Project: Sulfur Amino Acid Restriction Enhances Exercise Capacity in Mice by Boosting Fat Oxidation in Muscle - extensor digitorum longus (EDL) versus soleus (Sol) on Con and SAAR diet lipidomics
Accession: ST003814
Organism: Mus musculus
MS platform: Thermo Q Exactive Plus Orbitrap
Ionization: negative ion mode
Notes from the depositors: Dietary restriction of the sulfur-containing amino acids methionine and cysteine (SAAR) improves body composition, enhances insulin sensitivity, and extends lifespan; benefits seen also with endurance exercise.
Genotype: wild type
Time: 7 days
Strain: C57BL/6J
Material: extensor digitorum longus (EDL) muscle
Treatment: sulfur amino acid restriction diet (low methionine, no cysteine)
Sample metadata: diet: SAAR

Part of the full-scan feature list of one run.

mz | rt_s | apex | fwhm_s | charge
513.489 | 836 | 4.5e5 | 11 | 1
705.643 | 836 | 3.3e5 | 12 | 1
647.597 | 836 | 3.0e5 | 29 | 1
806.534 | 836 | 2.4e5 | 11 | -
874.592 | 836 | 2.4e5 | 6 | -
696.497 | 836 | 2.3e5 | 8 | 1
341.109 | 836 | 2.2e5 | 11 | -
439.358 | 836 | 2.1e5 | 12 | -
912.555 | 836 | 1.9e5 | 7 | -
608.571 | 836 | 1.9e5 | 12 | -
337.236 | 836 | 1.7e5 | 6 | -
553.483 | 836 | 1.7e5 | 14 | -
481.463 | 836 | 1.6e5 | 14 | -
791.413 | 836 | 1.6e5 | 6 | -
663.595 | 836 | 1.5e5 | 11 | -
691.626 | 836 | 1.5e5 | 22 | -
819.549 | 836 | 1.5e5 | 18 | -
937.606 | 836 | 1.4e5 | 7 | -
733.674 | 836 | 1.2e5 | 12 | -
765.658 | 836 | 1.2e5 | 10 | -
299.186 | 836 | 1.1e5 | 15 | -
495.442 | 836 | 1.1e5 | 18 | -
509.457 | 836 | 1.0e5 | 19 | -
845.552 | 836 | 1.0e5 | 11 | -
742.540 | 838 | 7.1e5 | 18 | 1
489.356 | 838 | 5.8e5 | 7 | 1
997.867 | 838 | 5.6e5 | 10 | 1
766.541 | 838 | 5.3e5 | 12 | 1
533.385 | 838 | 4.0e5 | 8 | 1
421.405 | 838 | 3.8e5 | 10 | -
497.359 | 838 | 3.7e5 | 6 | -
752.274 | 838 | 3.5e5 | 10 | -
793.629 | 838 | 2.7e5 | 12 | -
728.650 | 838 | 2.4e5 | 10 | -
848.543 | 838 | 2.2e5 | 14 | -
788.624 | 838 | 2.2e5 | 7 | -
745.529 | 838 | 2.1e5 | 7 | -
702.616 | 838 | 2.1e5 | 7 | 1
692.561 | 838 | 2.0e5 | 10 | -
729.648 | 838 | 1.9e5 | 7 | -
972.591 | 838 | 1.9e5 | 10 | -
793.694 | 838 | 1.7e5 | 12 | -
231.087 | 838 | 1.6e5 | 11 | -
717.570 | 838 | 1.5e5 | 24 | -
995.783 | 838 | 1.4e5 | 21 | -
807.708 | 838 | 1.2e5 | 14 | -
567.499 | 838 | 1.2e5 | 10 | -
777.696 | 838 | 1.2e5 | 21 | -
813.597 | 839 | 8.6e5 | 36 | 1
797.603 | 839 | 6.6e5 | 26 | 1
597.328 | 839 | 3.8e5 | 11 | 1
754.666 | 839 | 3.6e5 | 11 | -
716.301 | 839 | 2.7e5 | 7 | -
663.629 | 839 | 2.6e5 | 15 | -
824.626 | 839 | 2.5e5 | 25 | -
453.395 | 839 | 1.9e5 | 11 | -
693.553 | 839 | 1.4e5 | 7 | -
650.620 | 839 | 1.2e5 | 14 | -
519.347 | 839 | 1.2e5 | 8 | -
751.696 | 841 | 8.1e5 | 17 | 1
577.556 | 841 | 5.1e5 | 11 | 1
991.492 | 841 | 2.7e5 | 11 | -
815.338 | 841 | 2.1e5 | 10 | -
844.550 | 841 | 2.1e5 | 15 | -
869.561 | 841 | 1.7e5 | 10 | -
940.392 | 841 | 1.5e5 | 7 | -
594.510 | 841 | 1.5e5 | 11 | -
689.648 | 841 | 1.1e5 | 6 | -
533.421 | 842 | 6.3e5 | 10 | -
853.580 | 842 | 2.7e5 | 14 | -
965.763 | 842 | 1.5e5 | 24 | -
204.904 | 842 | 1.1e5 | 10 | -
748.616 | 843 | 8.9e5 | 28 | 1
709.431 | 843 | 6.3e5 | 11 | 1
732.498 | 843 | 6.3e5 | 18 | -
615.441 | 843 | 5.5e5 | 24 | -
871.624 | 843 | 5.0e5 | 12 | 1
745.408 | 843 | 4.5e5 | 8 | 1
948.594 | 843 | 4.2e5 | 15 | 1
601.428 | 843 | 3.6e5 | 15 | 1
715.569 | 843 | 2.8e5 | 10 | 1
825.635 | 843 | 2.5e5 | 17 | -
765.570 | 843 | 2.4e5 | 7 | -
465.431 | 843 | 2.1e5 | 18 | -
805.689 | 843 | 1.4e5 | 15 | -
663.969 | 843 | 1.2e5 | 21 | -
863.435 | 843 | 1.1e5 | 7 | -
748.328 | 845 | 7.6e5 | 10 | 1
825.503 | 845 | 4.4e5 | 11 | 1
952.583 | 845 | 4.4e5 | 8 | 1
501.416 | 845 | 3.9e5 | 10 | 1
593.588 | 845 | 3.0e5 | 17 | 1
870.601 | 845 | 2.8e5 | 18 | -
888.618 | 845 | 2.7e5 | 8 | -
460.330 | 845 | 2.3e5 | 36 | -
309.102 | 845 | 1.9e5 | 24 | -
815.561 | 845 | 1.7e5 | 24 | -
765.197 | 845 | 1.5e5 | 8 | -
742.667 | 845 | 1.3e5 | 46 | -
940.607 | 845 | 1.3e5 | 10 | -
675.629 | 845 | 1.3e5 | 12 | -
918.572 | 845 | 1.2e5 | 6 | -
609.584 | 845 | 1.1e5 | 12 | -
868.416 | 845 | 1.1e5 | 7 | -
496.282 | 846 | 7.6e5 | 10 | 1
720.496 | 846 | 6.2e5 | 10 | 1
683.595 | 846 | 3.2e5 | 30 | -
556.302 | 846 | 2.6e5 | 10 | -
456.270 | 846 | 2.4e5 | 12 | -
700.744 | 846 | 2.3e5 | 7 | -
682.285 | 846 | 2.2e5 | 11 | -
536.295 | 846 | 2.1e5 | 7 | -
857.593 | 846 | 1.7e5 | 22 | -
525.249 | 846 | 1.6e5 | 12 | -
279.164 | 846 | 1.1e5 | 8 | -
476.276 | 847 | 8.6e5 | 11 | 1
700.920 | 847 | 7.1e5 | 10 | 1
687.312 | 847 | 5.4e5 | 8 | -
561.526 | 847 | 3.7e5 | 12 | 1
761.814 | 847 | 3.3e5 | 10 | -
733.503 | 847 | 3.1e5 | 18 | -
301.217 | 847 | 2.1e5 | 8 | -
405.036 | 847 | 2.0e5 | 8 | -
896.539 | 847 | 2.0e5 | 8 | -
540.271 | 847 | 1.9e5 | 10 | -
659.597 | 847 | 1.3e5 | 10 | -
456.087 | 849 | 6.2e5 | 10 | 1
699.715 | 849 | 2.8e5 | 8 | -
828.574 | 849 | 1.8e5 | 10 | -
677.984 | 849 | 1.7e5 | 65 | -
560.278 | 849 | 1.4e5 | 8 | -
273.098 | 849 | 1.1e5 | 22 | -
862.539 | 850 | 9.0e5 | 11 | 1
874.580 | 850 | 8.3e5 | 10 | 1
718.539 | 850 | 4.3e5 | 12 | -
793.290 | 850 | 3.6e5 | 6 | -
856.548 | 850 | 2.8e5 | 8 | 1
612.522 | 850 | 1.8e5 | 10 | -
481.462 | 850 | 1.6e5 | 8 | -
841.622 | 850 | 1.4e5 | 15 | -
760.297 | 850 | 1.4e5 | 8 | -
709.642 | 850 | 1.3e5 | 18 | -
552.501 | 850 | 1.2e5 | 7 | -
996.789 | 850 | 1.2e5 | 15 | -
655.420 | 850 | 1.2e5 | 6 | -
843.378 | 850 | 1.2e5 | 7 | -
710.011 | 850 | 1.0e5 | 15 | -
768.530 | 852 | 6.6e5 | 10 | 1
778.561 | 852 | 5.2e5 | 8 | 1
567.512 | 852 | 3.5e5 | 10 | 1
553.284 | 852 | 3.3e5 | 10 | -
803.611 | 852 | 2.6e5 | 19 | -
924.597 | 852 | 2.4e5 | 15 | 1
802.602 | 852 | 1.9e5 | 7 | -
493.463 | 852 | 1.2e5 | 15 | -
467.410 | 852 | 1.2e5 | 28 | -
707.657 | 852 | 1.1e5 | 10 | -
888.573 | 852 | 1.0e5 | 10 | -
207.139 | 852 | 9.9e4 | 19 | -
787.658 | 853 | 3.4e5 | 44 | -
851.523 | 853 | 2.9e5 | 8 | 1
561.416 | 853 | 2.2e5 | 10 | -
493.263 | 853 | 2.0e5 | 8 | -
721.646 | 853 | 1.8e5 | 24 | -
582.511 | 853 | 1.5e5 | 7 | -
758.614 | 853 | 1.4e5 | 37 | -
997.766 | 853 | 1.4e5 | 10 | -
354.346 | 853 | 1.0e5 | 14 | -
577.448 | 854 | 4.6e5 | 10 | 1
395.353 | 854 | 3.7e5 | 7 | 1
501.395 | 854 | 2.5e5 | 10 | -
824.537 | 854 | 1.8e5 | 8 | -
439.379 | 854 | 1.7e5 | 17 | -
625.427 | 854 | 1.7e5 | 10 | -
581.514 | 854 | 1.4e5 | 8 | -
980.635 | 854 | 1.1e5 | 6 | -
888.446 | 854 | 1.1e5 | 7 | -
661.615 | 856 | 7.6e5 | 14 | 1
672.498 | 856 | 5.1e5 | 14 | 1
687.545 | 856 | 4.4e5 | 14 | 1
775.615 | 856 | 2.8e5 | 15 | 1
778.596 | 856 | 2.2e5 | 25 | -
930.581 | 856 | 2.1e5 | 8 | -
616.446 | 856 | 2.1e5 | 11 | -
339.530 | 856 | 2.0e5 | 8 | -
663.566 | 856 | 9.8e4 | 17 | -
589.557 | 857 | 2.8e5 | 14 | 1
846.524 | 857 | 2.5e5 | 24 | 1
920.549 | 857 | 1.6e5 | 10 | -
763.681 | 857 | 1.5e5 | 14 | -
736.656 | 857 | 1.3e5 | 14 | -
800.582 | 859 | 1.0e6 | 10 | 1
804.294 | 859 | 8.0e5 | 11 | 1
915.598 | 859 | 5.7e5 | 8 | -
758.512 | 859 | 3.5e5 | 15 | -
607.604 | 859 | 2.4e5 | 12 | -
559.437 | 859 | 2.2e5 | 12 | 1
969.611 | 859 | 1.9e5 | 11 | -
637.470 | 859 | 1.8e5 | 22 | -
815.627 | 859 | 1.7e5 | 10 | 1
421.330 | 859 | 1.6e5 | 7 | -
620.525 | 859 | 1.4e5 | 8 | -
247.170 | 859 | 1.4e5 | 11 | -
725.417 | 859 | 1.3e5 | 6 | -
836.540 | 860 | 1.8e5 | 25 | -
291.160 | 860 | 1.7e5 | 10 | -
719.654 | 861 | 2.8e5 | 24 | -
627.548 | 861 | 1.4e5 | 10 | -
587.385 | 863 | 3.7e5 | 7 | 1
802.594 | 863 | 3.0e5 | 14 | -
821.355 | 863 | 1.3e5 | 10 | -
564.545 | 863 | 1.1e5 | 12 | -
635.561 | 863 | 9.9e4 | 15 | -
817.859 | 864 | 7.6e5 | 12 | -
773.533 | 864 | 4.8e5 | 10 | -
563.468 | 864 | 2.9e5 | 10 | -
792.630 | 864 | 2.1e5 | 7 | -
639.483 | 864 | 2.0e5 | 11 | 1
654.570 | 864 | 1.0e5 | 10 | -
690.510 | 866 | 7.9e5 | 11 | 1
821.565 | 866 | 7.4e5 | 12 | 1
874.595 | 866 | 6.2e5 | 11 | 1
826.593 | 866 | 3.9e5 | 21 | 1
680.318 | 866 | 3.6e5 | 10 | -
365.342 | 866 | 3.6e5 | 15 | -
635.600 | 866 | 3.5e5 | 11 | 1
904.608 | 866 | 1.9e5 | 12 | -
749.669 | 866 | 1.6e5 | 22 | 1
876.554 | 866 | 1.5e5 | 7 | -
786.612 | 867 | 4.8e5 | 10 | 1
881.609 | 867 | 4.7e5 | 12 | 1
786.280 | 867 | 1.8e5 | 6 | -
793.629 | 867 | 1.8e5 | 8 | -
857.611 | 867 | 1.5e5 | 12 | -
816.338 | 867 | 1.3e5 | 12 | -
675.629 | 867 | 1.3e5 | 25 | -
550.390 | 868 | 6.5e5 | 10 | 1
381.229 | 868 | 4.8e5 | 10 | -
273.135 | 868 | 3.8e5 | 8 | -
395.244 | 868 | 3.3e5 | 7 | -
441.250 | 868 | 2.4e5 | 7 | -
760.299 | 868 | 1.3e5 | 8 | -
794.329 | 868 | 1.3e5 | 7 | -
580.396 | 868 | 1.1e5 | 22 | -
777.697 | 868 | 1.1e5 | 21 | -
411.411 | 868 | 9.9e4 | 8 | -
876.608 | 870 | 3.8e5 | 14 | 1
858.525 | 870 | 2.6e5 | 12 | -
775.644 | 870 | 2.2e5 | 11 | -
965.761 | 870 | 1.8e5 | 15 | -
223.028 | 870 | 1.7e5 | 11 | -
790.631 | 870 | 1.6e5 | 14 | -
537.326 | 870 | 1.1e5 | 10 | -
271.119 | 870 | 1.1e5 | 29 | -
439.379 | 870 | 1.1e5 | 11 | -
809.510 | 871 | 5.5e5 | 8 | 1
755.472 | 871 | 2.0e5 | 8 | -
294.180 | 871 | 1.8e5 | 36 | -
752.580 | 871 | 1.8e5 | 15 | -
995.784 | 871 | 1.6e5 | 10 | -
910.520 | 871 | 1.5e5 | 6 | -
686.571 | 871 | 1.2e5 | 10 | -
981.769 | 871 | 1.1e5 | 12 | -
628.445 | 871 | 1.0e5 | 11 | -
718.574 | 872 | 7.7e5 | 14 | -
728.522 | 872 | 7.0e5 | 8 | 1
220.147 | 872 | 6.8e5 | 14 | 1
629.459 | 872 | 4.9e5 | 21 | 1
862.595 | 872 | 2.7e5 | 26 | -
638.288 | 872 | 2.5e5 | 10 | -
479.447 | 872 | 2.4e5 | 12 | -
285.271 | 872 | 2.3e5 | 15 | -
697.172 | 872 | 2.2e5 | 11 | -
658.294 | 872 | 2.2e5 | 11 | -
591.463 | 872 | 2.0e5 | 7 | -
659.549 | 872 | 1.4e5 | 18 | -
281.176 | 872 | 1.4e5 | 11 | -
864.555 | 874 | 9.3e5 | 8 | 1
942.566 | 874 | 8.6e5 | 10 | 1
852.611 | 874 | 8.2e5 | 11 | 1
691.557 | 874 | 5.4e5 | 33 | -
423.027 | 874 | 5.3e5 | 11 | -
473.283 | 874 | 4.9e5 | 18 | 1
449.255 | 874 | 4.9e5 | 14 | 1
605.588 | 874 | 4.5e5 | 8 | 1
309.174 | 874 | 4.2e5 | 11 | -
615.441 | 874 | 4.2e5 | 8 | -
282.252 | 874 | 4.2e5 | 19 | -
503.265 | 874 | 3.8e5 | 10 | 1
691.664 | 874 | 3.2e5 | 15 | 1
603.441 | 874 | 3.1e5 | 10 | -
804.516 | 874 | 3.0e5 | 7 | 1
886.509 | 874 | 2.7e5 | 7 | -
780.334 | 874 | 2.7e5 | 10 | -
353.200 | 874 | 2.6e5 | 10 | -
598.275 | 874 | 2.5e5 | 11 | -
804.473 | 874 | 2.2e5 | 10 | -
481.426 | 874 | 2.2e5 | 10 | -
553.403 | 874 | 2.0e5 | 7 | -
611.411 | 874 | 1.9e5 | 8 | -
733.565 | 874 | 1.9e5 | 8 | -
321.210 | 874 | 1.8e5 | 7 | -
337.206 | 874 | 1.5e5 | 7 | -
734.510 | 874 | 1.4e5 | 8 | -
676.984 | 874 | 1.3e5 | 29 | -
718.613 | 875 | 5.9e5 | 39 | -
269.249 | 875 | 3.6e5 | 12 | -
279.164 | 875 | 3.3e5 | 10 | -
411.384 | 875 | 2.8e5 | 8 | -
751.578 | 875 | 2.3e5 | 43 | -
309.101 | 875 | 2.3e5 | 12 | -
547.474 | 875 | 2.3e5 | 7 | -
578.268 | 875 | 2.2e5 | 10 | -
817.308 | 875 | 1.8e5 | 18 | -
515.389 | 875 | 1.7e5 | 15 | -
693.554 | 875 | 1.6e5 | 40 | -
299.259 | 875 | 1.4e5 | 28 | -
250.054 | 875 | 1.4e5 | 6 | -
998.765 | 875 | 1.4e5 | 15 | -
802.538 | 877 | 1.1e6 | 10 | 1
806.593 | 877 | 9.3e5 | 19 | 1
704.299 | 877 | 8.7e5 | 12 | 1
856.607 | 877 | 4.2e5 | 8 | -
701.615 | 877 | 3.6e5 | 57 | -
257.240 | 877 | 1.5e5 | 12 | -
572.482 | 878 | 1.0e6 | 10 | 1
599.501 | 878 | 6.8e5 | 10 | 1
536.504 | 878 | 4.4e5 | 10 | 1
625.426 | 878 | 1.8e5 | 7 | -
215.093 | 878 | 1.6e5 | 18 | -
257.103 | 878 | 1.2e5 | 14 | -
267.233 | 878 | 9.8e4 | 50 | -
870.565 | 879 | 5.8e5 | 14 | 1
895.580 | 879 | 4.1e5 | 14 | 1
717.678 | 879 | 2.3e5 | 6 | -
459.230 | 879 | 1.3e5 | 10 | -
878.592 | 881 | 8.8e5 | 14 | 1
845.399 | 881 | 2.0e5 | 10 | -
774.225 | 881 | 1.4e5 | 6 | -
550.390 | 882 | 6.4e5 | 10 | -
721.672 | 882 | 4.2e5 | 14 | 1
770.567 | 882 | 4.0e5 | 15 | 1
561.326 | 882 | 3.3e5 | 10 | 1
771.857 | 882 | 1.9e5 | 10 | 1
454.369 | 882 | 1.5e5 | 8 | -
449.436 | 884 | 4.7e5 | 11 | 1
561.453 | 884 | 4.7e5 | 10 | 1
649.615 | 884 | 1.8e5 | 18 | 1
486.055 | 884 | 1.7e5 | 8 | -
890.637 | 884 | 1.7e5 | 14 | -
867.805 | 884 | 1.6e5 | 8 | -
747.885 | 884 | 1.5e5 | 8 | -
686.515 | 884 | 1.4e5 | 14 | -
650.498 | 884 | 1.3e5 | 8 | -
854.593 | 885 | 2.7e5 | 10 | 1
779.545 | 885 | 2.6e5 | 10 | 1
453.395 | 885 | 2.1e5 | 12 | -
488.052 | 885 | 1.9e5 | 7 | -
735.687 | 885 | 1.6e5 | 21 | -
640.553 | 885 | 1.3e5 | 11 | -
815.603 | 885 | 1.2e5 | 25 | -
950.610 | 886 | 8.2e5 | 10 | 1
926.609 | 886 | 6.8e5 | 19 | 1
778.596 | 886 | 6.2e5 | 15 | 1
820.563 | 886 | 5.4e5 | 18 | -
381.229 | 886 | 4.0e5 | 10 | -
273.135 | 886 | 3.5e5 | 10 | -
846.567 | 886 | 2.6e5 | 6 | 1
441.250 | 886 | 2.1e5 | 11 | -
793.627 | 886 | 1.7e5 | 10 | 1
831.535 | 886 | 1.7e5 | 7 | -
904.287 | 886 | 1.3e5 | 10 | -
719.616 | 886 | 1.2e5 | 14 | -
836.420 | 886 | 1.1e5 | 10 | -
643.551 | 886 | 1.0e5 | 12 | -
535.356 | 888 | 7.9e5 | 12 | 1
369.301 | 888 | 7.3e5 | 10 | 1
918.623 | 888 | 7.3e5 | 8 | 1
621.474 | 888 | 6.7e5 | 8 | 1
762.538 | 888 | 3.5e5 | 6 | -
797.604 | 888 | 3.2e5 | 28 | 1
788.625 | 888 | 1.7e5 | 11 | 1
509.494 | 888 | 1.6e5 | 15 | -
872.581 | 888 | 1.5e5 | 8 | -
527.504 | 888 | 1.2e5 | 8 | -
705.641 | 888 | 1.1e5 | 22 | -
231.087 | 888 | 1.0e5 | 30 | -
867.661 | 888 | 1.0e5 | 10 | -
581.515 | 888 | 9.8e4 | 17 | -
840.554 | 889 | 9.9e5 | 10 | 1
813.597 | 889 | 6.8e5 | 25 | 1
802.595 | 889 | 6.1e5 | 8 | 1
819.568 | 889 | 2.5e5 | 12 | -
671.575 | 889 | 2.2e5 | 11 | -
587.526 | 889 | 1.5e5 | 8 | -
255.197 | 889 | 1.3e5 | 33 | -
858.565 | 890 | 7.2e5 | 11 | -
720.356 | 890 | 7.1e5 | 10 | 1
707.656 | 890 | 3.6e5 | 15 | 1
521.494 | 890 | 2.0e5 | 18 | -
